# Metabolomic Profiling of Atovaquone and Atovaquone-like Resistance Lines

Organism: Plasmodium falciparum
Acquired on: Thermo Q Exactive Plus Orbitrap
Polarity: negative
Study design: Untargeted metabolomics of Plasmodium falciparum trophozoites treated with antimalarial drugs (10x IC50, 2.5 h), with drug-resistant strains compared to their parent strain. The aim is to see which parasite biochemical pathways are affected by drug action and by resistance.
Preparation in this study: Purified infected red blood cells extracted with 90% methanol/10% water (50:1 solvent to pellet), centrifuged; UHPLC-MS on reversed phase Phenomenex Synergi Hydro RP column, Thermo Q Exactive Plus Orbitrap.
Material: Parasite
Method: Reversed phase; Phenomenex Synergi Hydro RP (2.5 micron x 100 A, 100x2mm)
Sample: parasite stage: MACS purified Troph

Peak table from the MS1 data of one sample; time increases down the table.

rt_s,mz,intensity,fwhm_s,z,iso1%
516,145.087,2.4e5,51,-,-
516,148.061,2.3e5,94,-,-
516,157.087,2.3e5,47,-,-
516,254.959,2.2e5,16,-,-
516,237.091,2.1e5,19,-,-
516,171.139,1.9e5,178,-,-
516,229.069,1.8e5,16,-,-
516,113.022,1.8e5,15,-,-
516,164.957,1.8e5,16,-,-
516,174.992,1.7e5,15,-,-
516,135.045,1.7e5,49,-,-
516,92.928,1.6e5,15,-,-
516,219.087,1.6e5,33,-,-
516,171.103,1.5e5,50,-,-
516,284.990,1.5e5,16,-,-
516,381.009,1.2e5,14,-,-
516,94.981,1.2e5,17,-,-
516,94.925,1.1e5,14,-,-
516,235.119,1.1e5,42,-,-
516,125.003,9.5e4,14,-,-
516,194.956,9.4e4,15,-,-
516,174.113,9.4e4,47,-,-
516,134.047,1.1e5,103,-,-
517,174.947,9.9e4,16,-,-
518,209.004,3.9e5,15,1,6
518,204.124,3.3e5,29,-,-
518,305.023,3.0e5,15,-,-
518,181.009,2.4e5,14,-,-
518,267.046,2.2e5,15,1,10
518,162.996,1.8e5,16,-,-
518,160.935,1.8e5,25,-,-
518,189.008,1.7e5,15,-,-
518,99.006,1.6e5,15,-,-
518,149.061,1.5e5,84,-,-
518,198.975,1.2e5,14,-,-
518,245.034,1.1e5,16,-,-
518,155.032,9.3e4,15,-,-
520,281.081,1.5e5,9,-,-
520,267.065,3.3e5,9,1,9
521,169.012,1.9e5,14,-,-
